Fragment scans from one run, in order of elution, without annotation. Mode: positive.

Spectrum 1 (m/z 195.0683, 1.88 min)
[83.0298,1%]
[84.0331,1%]
[84.9278,1%]
[89.0300,1%]
[91.0129,1%]
[95.0572,2%]
[110.0444,3%]
[121.0414,2%]
[125.9377,2%]
[129.0782,2%]
[130.0377,2%]
[135.0182,1%]
[136.9060,1%]
[138.0422,31%]
[139.0382,4%]
[148.9867,2%]
[150.0662,1%]
[153.0319,2%]
[157.9827,1%]
[163.0217,2%]
[167.0505,1%]
[172.9588,1%]
[191.7946,1%]
[192.0387,1%]
[192.8340,1%]
[192.8529,1%]
[195.0683,100%]

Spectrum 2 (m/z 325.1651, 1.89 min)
[82.0341,1%]
[83.0181,1%]
[86.0659,1%]
[107.0323,1%]
[116.0417,1%]
[130.0261,1%]
[184.0931,1%]
[187.0710,1%]
[189.0824,2%]
[190.0970,1%]
[192.9983,1%]
[196.0902,1%]
[201.1044,1%]
[206.9968,1%]
[207.0941,25%]
[208.1000,4%]
[225.1059,2%]
[246.0141,1%]
[254.0265,1%]
[261.0725,1%]
[264.1064,1%]
[278.1001,1%]
[280.0970,1%]
[318.1027,1%]
[323.1435,2%]
[323.1767,1%]
[325.1652,100%]

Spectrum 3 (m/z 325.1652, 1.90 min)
[83.0184,1%]
[86.0673,2%]
[101.0288,1%]
[107.0309,1%]
[124.9930,1%]
[126.0317,1%]
[127.0151,1%]
[179.1042,1%]
[181.0386,1%]
[184.0233,3%]
[184.0934,1%]
[189.0835,5%]
[190.0705,1%]
[190.0870,1%]
[192.0839,1%]
[196.0849,1%]
[205.0836,1%]
[206.0654,1%]
[207.0952,33%]
[208.0988,5%]
[225.1087,2%]
[240.8748,1%]
[249.0614,1%]
[263.0937,1%]
[279.0267,1%]
[310.1733,1%]
[323.1450,2%]
[325.1651,100%]

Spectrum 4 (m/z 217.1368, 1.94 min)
[75.0297,5%]
[84.0485,13%]
[86.0652,10%]
[97.0382,6%]
[117.0432,5%]
[118.0607,14%]
[118.0828,5%]
[129.0735,6%]
[130.9808,5%]
[135.0373,5%]
[139.0491,6%]
[141.0594,6%]
[143.0932,16%]
[144.0978,4%]
[146.0417,5%]
[146.0941,27%]
[147.9650,4%]
[156.0576,5%]
[159.0708,5%]
[165.0282,4%]
[171.1308,18%]
[175.0953,5%]
[176.9821,5%]
[177.1194,4%]
[186.0889,6%]
[194.0407,5%]
[196.0292,6%]
[217.1369,100%]

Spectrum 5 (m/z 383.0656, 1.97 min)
[86.0637,14%]
[107.0211,8%]
[124.0181,10%]
[136.0516,11%]
[137.1100,8%]
[139.0378,7%]
[163.0999,8%]
[166.0247,9%]
[170.0616,8%]
[201.0516,10%]
[225.0669,10%]
[227.0989,8%]
[237.0446,10%]
[242.0672,8%]
[245.1304,8%]
[251.1320,10%]
[259.1447,10%]
[267.1049,8%]
[268.1490,12%]
[270.0988,9%]
[289.1577,8%]
[322.0349,9%]
[363.2162,8%]
[373.1805,9%]
[375.1988,10%]
[381.1110,11%]
[381.2070,19%]
[383.0659,100%]

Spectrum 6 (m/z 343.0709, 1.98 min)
[84.0519,21%]
[86.0667,41%]
[116.0431,18%]
[135.0373,28%]
[137.0001,77%]
[163.0202,69%]
[181.0760,24%]
[186.0718,20%]
[186.1039,20%]
[215.1223,29%]
[227.0582,18%]
[246.8934,20%]
[247.0277,23%]
[255.0520,35%]
[265.0378,63%]
[266.0390,29%]
[268.1311,31%]
[282.0323,22%]
[283.0483,100%]
[283.0919,20%]
[301.0543,31%]
[312.1448,19%]
[315.0691,18%]
[325.0566,83%]
[327.1618,20%]
[341.1514,21%]
[341.1889,57%]
[343.0759,31%]

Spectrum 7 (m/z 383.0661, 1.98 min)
[116.0443,8%]
[132.9717,6%]
[140.0445,9%]
[155.9536,6%]
[161.0383,6%]
[168.0537,9%]
[173.1076,8%]
[177.0871,6%]
[196.0737,7%]
[201.0810,5%]
[201.1058,14%]
[209.0723,7%]
[213.1428,9%]
[214.0291,6%]
[215.9181,6%]
[223.1384,6%]
[251.1301,8%]
[254.0777,7%]
[279.1021,7%]
[288.0574,6%]
[300.1336,6%]
[323.0803,6%]
[324.1290,9%]
[363.1458,7%]
[365.0493,6%]
[381.1486,17%]
[381.1951,10%]
[383.0665,100%]

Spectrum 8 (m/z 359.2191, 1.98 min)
[83.0288,26%]
[84.0123,20%]
[86.0640,43%]
[120.0536,22%]
[132.0773,46%]
[136.9987,78%]
[147.0203,37%]
[161.0393,39%]
[163.0178,39%]
[196.1256,34%]
[197.1144,23%]
[201.1066,29%]
[207.0475,30%]
[214.1380,53%]
[218.0641,21%]
[233.0268,43%]
[237.0370,23%]
[251.0529,36%]
[255.0476,66%]
[265.0308,47%]
[283.0441,100%]
[301.0584,21%]
[305.1066,26%]
[325.0625,77%]
[341.2144,53%]
[357.1635,27%]
[357.1987,35%]
[359.2225,67%]

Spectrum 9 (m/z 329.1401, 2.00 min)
[84.0516,4%]
[86.0658,7%]
[111.0166,4%]
[120.0545,100%]
[121.0578,11%]
[127.0542,3%]
[130.0347,3%]
[131.0594,3%]
[136.0499,4%]
[141.1048,3%]
[155.1008,4%]
[182.0618,9%]
[182.1006,4%]
[183.0643,3%]
[185.1418,3%]
[199.0790,3%]
[201.1072,4%]
[210.0948,14%]
[211.0847,3%]
[213.1425,5%]
[283.0711,4%]
[283.1367,3%]
[309.1588,3%]
[313.1636,3%]
[327.0839,3%]
[327.1228,4%]
[327.1813,15%]
[329.1413,24%]

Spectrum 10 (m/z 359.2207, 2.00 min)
[86.0656,87%]
[118.0608,100%]
[132.0763,18%]
[136.9998,34%]
[162.0359,16%]
[163.0161,33%]
[168.0475,26%]
[169.1120,22%]
[191.0107,17%]
[195.0593,20%]
[196.1249,53%]
[197.1075,75%]
[201.1081,32%]
[214.1384,41%]
[229.1018,17%]
[265.0349,35%]
[297.0676,21%]
[298.0989,20%]
[299.1408,18%]
[325.0670,28%]
[325.1674,16%]
[339.0961,22%]
[341.0998,21%]
[341.2103,67%]
[342.1913,34%]
[343.0734,19%]
[357.0982,17%]
[357.1839,19%]

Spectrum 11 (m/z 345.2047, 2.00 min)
[84.0504,27%]
[86.0663,91%]
[110.0403,15%]
[129.0783,16%]
[141.0800,25%]
[163.0171,16%]
[183.0923,33%]
[186.0849,15%]
[186.1058,76%]
[187.1053,21%]
[200.1210,100%]
[201.1109,29%]
[214.1015,62%]
[215.1023,25%]
[228.1191,44%]
[231.1526,16%]
[252.0425,13%]
[283.0456,35%]
[298.1072,17%]
[311.1500,23%]
[325.1525,19%]
[328.1105,23%]
[329.0809,21%]
[330.1403,14%]
[343.0730,17%]
[343.1165,17%]
[343.1629,23%]
[343.1917,25%]

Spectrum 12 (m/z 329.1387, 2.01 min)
[84.0483,4%]
[116.0441,8%]
[120.0539,100%]
[121.0568,9%]
[136.0508,6%]
[146.0717,6%]
[148.0301,3%]
[154.0706,4%]
[156.0536,5%]
[165.0327,4%]
[173.1121,3%]
[182.0599,10%]
[185.1462,5%]
[188.0536,5%]
[196.1125,3%]
[197.1054,3%]
[201.1036,5%]
[210.0957,8%]
[213.1407,3%]
[214.1496,4%]
[278.0647,3%]
[283.1351,4%]
[310.0884,4%]
[310.1501,4%]
[327.0897,3%]
[327.1418,8%]
[327.1814,12%]
[329.1425,41%]

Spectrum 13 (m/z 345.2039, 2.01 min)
[86.0667,18%]
[127.0594,13%]
[129.0771,14%]
[141.0793,32%]
[155.0960,11%]
[169.0755,14%]
[177.0361,10%]
[182.9897,9%]
[183.0910,29%]
[186.1047,91%]
[197.0700,10%]
[200.1208,100%]
[201.1080,10%]
[214.1015,46%]
[215.1043,9%]
[220.0615,9%]
[228.1172,69%]
[229.1006,12%]
[229.1236,9%]
[231.1538,9%]
[231.2031,11%]
[236.0540,8%]
[288.1296,9%]
[311.1604,10%]
[328.1830,18%]
[337.6608,9%]
[343.1482,10%]
[345.2019,16%]

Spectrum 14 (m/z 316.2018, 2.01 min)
[84.0506,11%]
[86.0664,17%]
[87.0230,12%]
[102.0642,35%]
[118.0626,26%]
[123.0889,15%]
[127.0211,13%]
[129.0765,17%]
[147.0887,9%]
[154.0843,16%]
[159.0901,100%]
[173.1077,27%]
[187.0873,51%]
[189.0626,12%]
[195.0988,9%]
[198.1196,11%]
[199.1616,32%]
[200.1669,11%]
[201.1105,19%]
[215.1215,10%]
[227.1627,15%]
[229.1332,9%]
[280.0844,15%]
[296.1163,12%]
[300.0732,9%]
[314.1248,10%]
[314.1664,12%]
[316.2019,90%]

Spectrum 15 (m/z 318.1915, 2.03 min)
[86.0655,13%]
[102.0621,4%]
[114.0628,6%]
[118.0616,6%]
[120.0566,7%]
[128.0794,4%]
[132.0751,6%]
[141.0766,5%]
[147.0898,5%]
[159.0898,100%]
[160.0928,7%]
[173.1086,84%]
[174.1095,14%]
[187.0887,57%]
[188.0960,8%]
[189.0319,4%]
[190.1095,4%]
[199.1649,4%]
[201.1053,67%]
[202.1046,12%]
[214.0763,4%]
[229.0594,4%]
[231.1540,13%]
[244.0860,5%]
[300.0760,5%]
[316.1051,11%]
[316.1524,10%]
[316.2018,50%]

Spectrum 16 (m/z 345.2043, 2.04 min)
[86.0645,41%]
[113.0433,16%]
[118.0595,18%]
[129.0778,23%]
[141.0780,39%]
[169.0537,17%]
[171.0572,17%]
[183.0943,19%]
[186.1048,78%]
[187.0890,41%]
[197.0620,13%]
[200.1199,100%]
[202.1031,14%]
[211.0889,16%]
[214.1040,55%]
[215.0846,48%]
[228.1184,52%]
[229.1191,15%]
[231.1554,24%]
[241.1413,15%]
[299.1418,18%]
[300.1097,27%]
[328.1076,16%]
[328.1777,17%]
[329.0943,53%]
[329.1285,14%]
[343.1237,18%]
[343.1753,23%]

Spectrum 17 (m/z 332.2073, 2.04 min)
[84.0142,7%]
[86.0660,23%]
[101.0408,18%]
[114.0399,6%]
[116.0454,11%]
[120.0533,25%]
[122.0521,6%]
[126.0652,12%]
[141.0721,6%]
[163.0588,7%]
[173.0761,6%]
[173.1078,100%]
[176.0146,6%]
[185.0382,6%]
[187.1256,8%]
[194.0973,14%]
[200.0866,7%]
[201.1060,58%]
[207.0517,9%]
[212.1083,8%]
[215.1049,7%]
[242.0938,9%]
[253.0343,6%]
[287.0521,7%]
[288.1619,9%]
[290.1416,6%]
[328.9739,6%]
[330.1233,8%]

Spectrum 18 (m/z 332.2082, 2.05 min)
[86.0646,20%]
[96.0514,18%]
[101.0411,23%]
[128.0791,39%]
[129.0740,18%]
[132.0741,14%]
[148.0511,17%]
[150.0741,16%]
[173.1080,94%]
[173.9770,14%]
[174.1137,16%]
[175.0642,15%]
[187.0932,16%]
[187.1265,16%]
[200.0773,13%]
[201.1053,100%]
[202.1028,24%]
[204.0333,16%]
[205.0340,17%]
[216.1138,17%]
[218.0364,18%]
[231.1553,18%]
[270.1055,27%]
[290.1337,18%]
[314.1221,16%]
[315.1577,14%]
[330.0952,25%]
[330.1357,17%]

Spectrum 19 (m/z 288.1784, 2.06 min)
[84.0503,12%]
[86.0654,21%]
[116.0425,5%]
[118.0594,6%]
[129.0772,100%]
[132.0775,36%]
[133.0838,5%]
[134.0355,8%]
[143.0957,23%]
[157.0756,57%]
[158.0743,6%]
[171.0903,20%]
[189.0473,4%]
[191.0609,8%]
[197.0808,5%]
[222.0897,7%]
[224.0921,6%]
[225.0718,5%]
[233.0771,5%]
[243.0828,5%]
[246.7779,4%]
[250.1518,5%]
[262.1036,5%]
[272.0486,4%]
[272.0797,4%]
[275.0514,4%]
[286.1042,6%]
[288.1810,11%]

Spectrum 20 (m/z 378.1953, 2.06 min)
[86.0640,18%]
[116.0404,9%]
[129.0768,13%]
[136.0533,14%]
[139.0190,7%]
[150.0373,8%]
[156.0522,8%]
[161.0369,7%]
[165.0292,9%]
[169.1112,9%]
[181.0783,11%]
[191.0134,13%]
[200.1163,18%]
[212.0789,8%]
[215.1222,100%]
[223.1309,8%]
[228.1186,7%]
[229.0832,12%]
[229.1168,9%]
[233.0252,8%]
[233.1170,18%]
[255.1017,7%]
[261.1091,23%]
[269.1354,8%]
[362.1431,11%]
[369.1637,8%]
[376.1773,21%]
[378.1923,99%]

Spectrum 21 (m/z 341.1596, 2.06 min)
[101.0303,8%]
[110.0429,6%]
[114.0349,5%]
[120.0519,6%]
[123.0291,6%]
[124.0604,5%]
[138.0415,6%]
[152.0488,5%]
[170.0194,5%]
[178.0316,5%]
[180.1268,5%]
[187.0648,12%]
[189.0205,5%]
[194.0654,5%]
[194.9464,7%]
[202.1019,5%]
[205.0789,10%]
[227.0691,5%]
[241.1051,8%]
[242.1068,7%]
[260.1115,6%]
[293.1624,5%]
[323.1415,15%]
[333.1356,12%]
[339.1375,8%]
[339.1821,16%]
[339.2309,5%]
[341.1582,100%]

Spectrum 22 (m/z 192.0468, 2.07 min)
[91.0212,2%]
[107.0194,2%]
[116.8972,2%]
[118.0401,2%]
[128.0234,12%]
[132.0224,4%]
[146.0364,87%]
[147.0136,2%]
[147.0398,8%]
[147.0795,2%]
[147.0945,2%]
[147.1948,2%]
[148.0984,2%]
[148.9949,2%]
[149.0736,2%]
[149.9874,2%]
[153.9347,2%]
[167.9538,2%]
[171.0359,2%]
[178.0309,2%]
[182.0987,2%]
[185.0509,2%]
[192.0472,100%]

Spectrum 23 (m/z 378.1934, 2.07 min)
[86.0653,19%]
[110.0485,22%]
[116.0423,12%]
[130.0573,16%]
[136.0508,39%]
[139.0152,22%]
[163.0166,20%]
[169.1127,12%]
[173.0890,12%]
[181.0311,13%]
[182.0665,13%]
[188.0533,18%]
[189.0296,13%]
[194.0766,20%]
[195.0924,14%]
[200.0819,17%]
[207.9053,13%]
[215.1238,80%]
[228.1216,18%]
[229.0777,13%]
[255.0558,23%]
[257.0997,13%]
[270.1227,14%]
[298.1482,18%]
[371.8094,13%]
[376.1291,26%]
[376.1853,19%]
[378.1891,100%]

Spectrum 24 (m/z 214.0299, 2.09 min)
[81.0389,4%]
[84.9281,14%]
[86.0655,3%]
[114.0392,5%]
[121.0737,3%]
[123.0654,5%]
[125.9600,15%]
[133.8999,3%]
[137.0382,3%]
[151.1270,3%]
[154.0438,4%]
[155.0927,3%]
[167.0509,7%]
[168.0577,10%]
[168.1048,5%]
[169.0629,4%]
[170.0010,6%]
[181.0879,4%]
[185.0922,6%]
[186.0302,4%]
[193.1241,3%]
[195.0000,4%]
[195.0797,3%]
[196.0585,4%]
[200.0203,4%]
[203.0012,5%]
[205.0286,3%]
[214.0297,100%]

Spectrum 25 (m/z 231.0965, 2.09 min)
[105.0421,6%]
[129.0480,4%]
[130.0384,14%]
[142.0429,4%]
[143.0489,23%]
[144.0542,13%]
[146.0360,14%]
[148.0489,6%]
[154.0461,6%]
[155.0421,3%]
[157.0650,7%]
[158.0739,100%]
[159.0782,21%]
[161.9571,3%]
[167.0489,9%]
[168.0609,20%]
[183.9851,5%]
[184.0687,3%]
[185.0917,5%]
[188.0517,21%]
[189.1122,3%]
[192.0466,3%]
[196.0564,5%]
[210.1456,3%]
[214.0703,32%]
[220.0258,12%]
[229.0299,5%]
[231.0964,62%]

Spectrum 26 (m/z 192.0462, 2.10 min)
[128.0233,13%]
[146.0365,100%]
[147.0399,8%]
[192.0465,61%]

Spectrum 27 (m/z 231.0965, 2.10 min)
[86.0656,5%]
[105.0400,7%]
[117.0284,11%]
[118.0399,6%]
[120.0541,11%]
[130.0380,14%]
[143.0492,15%]
[144.0596,13%]
[146.0383,28%]
[154.0418,12%]
[156.0617,9%]
[157.0634,16%]
[158.0734,100%]
[159.0767,34%]
[162.0281,5%]
[167.0488,8%]
[168.0582,16%]
[169.0687,6%]
[172.0613,5%]
[188.0502,25%]
[189.0550,8%]
[191.0196,5%]
[211.0364,6%]
[212.0933,6%]
[213.0803,5%]
[214.0672,31%]
[215.0717,6%]
[231.0970,71%]

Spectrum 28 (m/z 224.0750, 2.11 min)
[84.0541,4%]
[94.9905,4%]
[101.0316,4%]
[107.0226,6%]
[122.0338,55%]
[122.9533,4%]
[141.9359,4%]
[144.0581,18%]
[147.0897,7%]
[159.0201,5%]
[162.0869,6%]
[163.0512,5%]
[164.0489,100%]
[166.0695,4%]
[180.0824,4%]
[182.0611,83%]
[183.0488,8%]
[184.1156,4%]
[187.0754,4%]
[189.0815,5%]
[189.0988,4%]
[192.0870,5%]
[195.0424,6%]
[205.0321,7%]
[206.0641,38%]
[207.0455,4%]
[207.0944,8%]
[224.0782,51%]

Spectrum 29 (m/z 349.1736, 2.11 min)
[86.0674,3%]
[101.0363,3%]
[120.0582,3%]
[132.0549,3%]
[135.0194,3%]
[136.0590,3%]
[139.0172,2%]
[143.0926,6%]
[145.0435,3%]
[152.0494,3%]
[157.0749,3%]
[173.1181,3%]
[182.0641,7%]
[203.1006,4%]
[204.0502,2%]
[205.1224,2%]
[214.0584,3%]
[220.0428,3%]
[222.0983,3%]
[290.0943,3%]
[291.1578,3%]
[313.0976,4%]
[326.7228,2%]
[330.1211,2%]
[331.1248,4%]
[332.1734,4%]
[347.1886,3%]
[349.1725,100%]

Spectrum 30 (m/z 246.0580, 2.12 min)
[84.0109,10%]
[84.0497,9%]
[86.0647,18%]
[123.0198,10%]
[129.0793,12%]
[132.0773,15%]
[156.8641,9%]
[159.0730,10%]
[164.0951,10%]
[165.9941,10%]
[168.0603,9%]
[171.0710,10%]
[172.0910,18%]
[173.0666,9%]
[183.1006,19%]
[186.0732,10%]
[196.0274,10%]
[198.9758,10%]
[203.0557,12%]
[205.0335,14%]
[210.1010,12%]
[213.0232,12%]
[217.9939,10%]
[222.0730,13%]
[227.0709,15%]
[228.0841,10%]
[244.0183,10%]
[246.0596,100%]

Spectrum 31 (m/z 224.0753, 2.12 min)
[93.0393,4%]
[109.0574,4%]
[118.0402,7%]
[119.0332,4%]
[120.0535,4%]
[122.0322,45%]
[134.0050,10%]
[135.0053,4%]
[138.0655,4%]
[141.9383,4%]
[144.0581,13%]
[146.0377,4%]
[148.9869,4%]
[151.1071,4%]
[159.9447,5%]
[164.0488,100%]
[165.0575,21%]
[168.0556,4%]
[179.0282,4%]
[180.0185,5%]
[182.0613,83%]
[183.0628,14%]
[187.9789,4%]
[190.0866,4%]
[206.0641,20%]
[207.0793,7%]
[209.1391,5%]
[224.0751,61%]

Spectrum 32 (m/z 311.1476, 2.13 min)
[86.0656,4%]
[101.0303,5%]
[125.0806,4%]
[126.0626,3%]
[139.0142,9%]
[147.0903,3%]
[153.0618,3%]
[159.0511,3%]
[166.0760,3%]
[175.0199,4%]
[178.0759,3%]
[181.0316,6%]
[193.0795,3%]
[196.0616,3%]
[207.1006,3%]
[211.0895,20%]
[212.0967,4%]
[219.0539,3%]
[220.0841,3%]
[220.1164,3%]
[239.0689,3%]
[243.0453,3%]
[245.0974,4%]
[247.1227,3%]
[288.9150,4%]
[309.1327,6%]
[309.1670,8%]
[311.1480,100%]

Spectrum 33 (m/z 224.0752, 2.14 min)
[82.9828,9%]
[86.0664,14%]
[92.8666,9%]
[97.9405,9%]
[122.0333,100%]
[124.0141,8%]
[126.0279,12%]
[141.9390,10%]
[146.0359,11%]
[151.0613,8%]
[159.9473,17%]
[164.0504,48%]
[172.0194,8%]
[172.0642,9%]
[179.0972,14%]
[180.0174,9%]
[181.9633,16%]
[182.0602,67%]
[182.0981,11%]
[182.9405,8%]
[182.9713,9%]
[199.9220,10%]
[205.0803,8%]
[206.0620,45%]
[206.0987,10%]
[208.1161,20%]
[212.1356,11%]
[224.0726,72%]

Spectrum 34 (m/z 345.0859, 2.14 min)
[86.0650,18%]
[116.0430,12%]
[123.0173,100%]
[129.0767,23%]
[139.0110,11%]
[140.0488,10%]
[163.0175,41%]
[165.0378,22%]
[182.0336,13%]
[187.0163,11%]
[187.0884,20%]
[187.1249,19%]
[201.1046,31%]
[213.0733,12%]
[214.1015,13%]
[215.0832,42%]
[223.0425,25%]
[229.1014,31%]
[231.1051,12%]
[233.0980,10%]
[255.1113,13%]
[266.0875,11%]
[299.1417,12%]
[327.0777,22%]
[327.1915,18%]
[343.0676,15%]
[343.1114,17%]
[345.0886,48%]

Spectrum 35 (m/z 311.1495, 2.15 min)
[84.0138,2%]
[86.0671,1%]
[101.0336,2%]
[104.0230,1%]
[111.0276,3%]
[112.0115,1%]
[120.0545,1%]
[136.0513,2%]
[181.0287,3%]
[183.0911,2%]
[193.0788,10%]
[208.0847,2%]
[211.0894,11%]
[212.0938,1%]
[223.1212,2%]
[250.0945,1%]
[253.0539,1%]
[257.1039,2%]
[260.0776,1%]
[275.1202,1%]
[284.1187,1%]
[292.0490,1%]
[292.1062,2%]
[293.1406,5%]
[294.1358,1%]
[309.1203,2%]
[309.1707,6%]
[311.1485,100%]

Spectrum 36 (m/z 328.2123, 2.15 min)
[86.0661,61%]
[98.0294,15%]
[101.0285,11%]
[118.0610,17%]
[141.0860,14%]
[151.0343,13%]
[164.0879,21%]
[167.0976,15%]
[170.0974,21%]
[179.0599,14%]
[183.1293,37%]
[196.0891,13%]
[210.0932,39%]
[211.1273,21%]
[215.1206,95%]
[216.1204,18%]
[222.0685,15%]
[225.1215,13%]
[229.1384,100%]
[285.1386,14%]
[291.1184,11%]
[296.0377,19%]
[306.2102,11%]
[308.1393,12%]
[309.0733,12%]
[309.1653,27%]
[326.1147,32%]
[328.2123,96%]

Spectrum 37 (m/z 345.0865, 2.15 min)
[86.0645,40%]
[123.0157,100%]
[124.0195,40%]
[130.0230,29%]
[144.0769,24%]
[163.0175,30%]
[165.0318,34%]
[168.0652,21%]
[175.0182,20%]
[180.0804,25%]
[181.0295,20%]
[187.0883,98%]
[198.0727,21%]
[201.1067,51%]
[214.1041,26%]
[215.0157,20%]
[215.0844,47%]
[216.0850,26%]
[219.0865,21%]
[220.0775,28%]
[229.1059,32%]
[229.1386,22%]
[252.1149,29%]
[260.1226,21%]
[283.0461,26%]
[297.1718,25%]
[298.1664,21%]
[343.1224,36%]

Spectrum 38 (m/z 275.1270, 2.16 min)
[83.0179,5%]
[84.0501,8%]
[86.0638,6%]
[95.9815,5%]
[98.0312,6%]
[101.0302,9%]
[122.0359,7%]
[129.0743,5%]
[130.0404,8%]
[146.0906,7%]
[153.0029,6%]
[153.0715,7%]
[163.1096,5%]
[179.0237,5%]
[181.1208,5%]
[201.1237,6%]
[213.0559,7%]
[214.0226,5%]
[226.2150,5%]
[230.0553,8%]
[231.0714,5%]
[246.0771,8%]
[255.1029,6%]
[255.1511,5%]
[258.1063,7%]
[258.1278,7%]
[259.8048,6%]
[275.1261,100%]

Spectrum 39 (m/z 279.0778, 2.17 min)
[84.0506,5%]
[86.0647,2%]
[92.0199,7%]
[95.0286,4%]
[96.0175,2%]
[108.0158,12%]
[110.0457,2%]
[118.0406,2%]
[120.0520,3%]
[124.0607,31%]
[125.0627,2%]
[129.0782,2%]
[136.0510,4%]
[155.9886,21%]
[164.0479,3%]
[166.0031,2%]
[172.0460,2%]
[186.0130,28%]
[187.0165,3%]
[196.0684,2%]
[203.0504,2%]
[204.0253,23%]
[206.0683,2%]
[207.0625,2%]
[213.0928,4%]
[214.0712,3%]
[242.0699,2%]
[279.0795,100%]

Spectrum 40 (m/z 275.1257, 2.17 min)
[86.0674,8%]
[99.9903,8%]
[107.0220,7%]
[136.0510,10%]
[146.0929,26%]
[158.0702,11%]
[160.0528,10%]
[174.9889,10%]
[176.0502,11%]
[181.0367,11%]
[184.0613,7%]
[185.0278,9%]
[187.0374,7%]
[196.0152,8%]
[201.0891,8%]
[210.0948,12%]
[213.0430,9%]
[213.0998,8%]
[214.0693,10%]
[231.1100,7%]
[237.1128,8%]
[242.1724,8%]
[251.0432,7%]
[256.0917,8%]
[263.0856,9%]
[267.1384,8%]
[273.1107,9%]
[275.1248,100%]

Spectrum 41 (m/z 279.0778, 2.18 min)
[84.0463,1%]
[86.0656,1%]
[92.0201,4%]
[93.0250,1%]
[95.0311,1%]
[108.0162,9%]
[110.0330,1%]
[120.0293,1%]
[122.0443,2%]
[124.0605,18%]
[125.0653,3%]
[155.9892,17%]
[156.9903,2%]
[157.9876,1%]
[161.0876,1%]
[186.0137,21%]
[187.0146,2%]
[188.0104,1%]
[204.0260,14%]
[205.0266,1%]
[206.0232,1%]
[213.0958,5%]
[214.1020,1%]
[215.1063,1%]
[261.0629,1%]
[279.0782,100%]

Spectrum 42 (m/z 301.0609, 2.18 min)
[84.0487,3%]
[86.0657,5%]
[130.0414,4%]
[132.0533,2%]
[132.0744,4%]
[146.0429,4%]
[159.0690,6%]
[169.0518,3%]
[171.0900,4%]
[182.0902,3%]
[185.1084,2%]
[188.0532,3%]
[196.0801,2%]
[203.1235,3%]
[205.0765,5%]
[210.0747,2%]
[219.1222,3%]
[226.0120,2%]
[235.0337,2%]
[238.0954,3%]
[239.1062,2%]
[242.1073,2%]
[243.0517,3%]
[260.9885,4%]
[283.1492,3%]
[284.0801,3%]
[299.1549,3%]
[301.0612,100%]

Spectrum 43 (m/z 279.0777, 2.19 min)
[92.0194,5%]
[94.0358,1%]
[107.0322,1%]
[108.0165,8%]
[122.0446,1%]
[124.0610,19%]
[125.0644,1%]
[155.9890,17%]
[156.9909,2%]
[186.0135,17%]
[187.0156,2%]
[204.0261,18%]
[205.0289,2%]
[213.0958,4%]
[214.0985,1%]
[279.0781,100%]

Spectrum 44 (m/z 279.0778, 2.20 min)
[92.0197,6%]
[93.0258,1%]
[108.0166,6%]
[122.0452,1%]
[123.0521,1%]
[124.0611,19%]
[125.0644,1%]
[155.9890,16%]
[156.9931,1%]
[186.0133,16%]
[187.0175,1%]
[204.0260,17%]
[205.0293,2%]
[206.0204,1%]
[213.0961,3%]
[214.0990,1%]
[279.0781,100%]

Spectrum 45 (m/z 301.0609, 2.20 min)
[84.0527,1%]
[86.0629,2%]
[120.0522,2%]
[129.0739,2%]
[130.0614,2%]
[132.0764,1%]
[143.0922,3%]
[146.0429,1%]
[147.0899,1%]
[148.0583,1%]
[158.0430,1%]
[171.9836,2%]
[185.0403,1%]
[200.0898,2%]
[203.1221,3%]
[207.9973,2%]
[221.0903,1%]
[228.0875,1%]
[229.0562,2%]
[236.0045,1%]
[247.1156,2%]
[253.0770,1%]
[282.1534,2%]
[284.0822,2%]
[285.0848,2%]
[287.1302,2%]
[299.1457,2%]
[301.0602,100%]

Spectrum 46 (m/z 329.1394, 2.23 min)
[84.0480,3%]
[86.0662,5%]
[91.0241,5%]
[101.0371,3%]
[110.0422,2%]
[116.0423,2%]
[119.0220,5%]
[120.0545,8%]
[136.0511,100%]
[137.0549,13%]
[166.0641,6%]
[167.0493,3%]
[173.0732,4%]
[183.1277,2%]
[185.1454,5%]
[197.1090,5%]
[211.1265,4%]
[215.1224,3%]
[217.0293,3%]
[229.1412,10%]
[284.1083,3%]
[292.0524,2%]
[310.1203,3%]
[312.1149,5%]
[327.0910,3%]
[327.1246,5%]
[327.1550,5%]
[329.1400,25%]

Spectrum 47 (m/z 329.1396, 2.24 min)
[86.0651,7%]
[91.0249,4%]
[119.0222,4%]
[120.0376,3%]
[130.0620,3%]
[136.0517,100%]
[140.9989,4%]
[166.0668,7%]
[169.1099,8%]
[173.1069,4%]
[183.1279,6%]
[184.1324,3%]
[197.1088,4%]
[201.0995,4%]
[206.0645,5%]
[211.1292,3%]
[213.1420,5%]
[215.1192,13%]
[229.1376,8%]
[249.1391,3%]
[255.0952,3%]
[271.0990,3%]
[312.1107,5%]
[313.1267,3%]
[322.8317,3%]
[327.1284,6%]
[327.1791,9%]
[329.1401,29%]

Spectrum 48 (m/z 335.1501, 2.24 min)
[84.0497,2%]
[86.0353,2%]
[86.0663,5%]
[124.0105,2%]
[133.0737,3%]
[135.0301,5%]
[136.0531,3%]
[141.1207,2%]
[163.0599,3%]
[171.9896,2%]
[175.0709,2%]
[182.0661,3%]
[214.0697,2%]
[226.1000,2%]
[231.0672,2%]
[231.1191,2%]
[235.0913,22%]
[236.0976,3%]
[251.0741,2%]
[261.1094,2%]
[288.1288,2%]
[295.1142,2%]
[302.1380,2%]
[316.0786,2%]
[316.1061,3%]
[318.1232,3%]
[333.1376,3%]
[335.1496,100%]

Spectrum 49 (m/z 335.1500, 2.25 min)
[84.0530,3%]
[86.0634,3%]
[116.0436,4%]
[120.0544,5%]
[127.0583,4%]
[129.0750,2%]
[134.0347,2%]
[135.0309,5%]
[175.0665,3%]
[178.0622,2%]
[187.0855,3%]
[192.0671,3%]
[203.0681,2%]
[222.1386,3%]
[230.0647,3%]
[235.0928,17%]
[236.0941,3%]
[248.1311,2%]
[275.0844,3%]
[292.1552,3%]
[297.0711,3%]
[300.0474,3%]
[315.1061,3%]
[316.0939,3%]
[317.1276,3%]
[318.1614,3%]
[333.1684,4%]
[335.1500,100%]

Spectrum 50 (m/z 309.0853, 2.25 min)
[84.0506,24%]
[86.0661,31%]
[101.0372,12%]
[116.0427,22%]
[120.0527,18%]
[129.0286,26%]
[129.0763,27%]
[136.0538,13%]
[138.9944,10%]
[139.0149,43%]
[143.0994,11%]
[163.0564,10%]
[164.0883,16%]
[171.1377,11%]
[176.0473,14%]
[181.0309,100%]
[191.0577,14%]
[193.0734,10%]
[208.1134,13%]
[227.0551,10%]
[229.0683,12%]
[243.0928,11%]
[264.1080,12%]
[279.0389,12%]
[285.0133,10%]
[305.0459,10%]
[307.1513,36%]
[307.1930,22%]

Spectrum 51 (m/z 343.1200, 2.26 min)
[86.0653,7%]
[115.0637,4%]
[116.0452,9%]
[118.0568,4%]
[129.0747,6%]
[132.0549,6%]
[148.0547,3%]
[159.0687,4%]
[177.0448,5%]
[178.0071,4%]
[187.0880,5%]
[202.0664,4%]
[229.0822,4%]
[231.1015,3%]
[250.0647,4%]
[256.0868,4%]
[284.0474,4%]
[287.1457,4%]
[296.1553,4%]
[306.0874,5%]
[307.0603,4%]
[311.0974,4%]
[324.1107,6%]
[327.0963,4%]
[335.6544,3%]
[341.1509,6%]
[341.1974,4%]
[343.1206,100%]

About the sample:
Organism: Homo sapiens
Mass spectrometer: maXis
Study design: Evaluation of a fecal sampling kit by LC-MS, comparing swab storage solutions of 95% versus 100% ethanol. Kit components (swabs, solutions) and solvents were run as blanks alongside human fecal swab samples.
Treatment: storage in 100% ethanol
Material: feces on swab
Title: 20200205 FecalKit LCMS Evaluation
MassIVE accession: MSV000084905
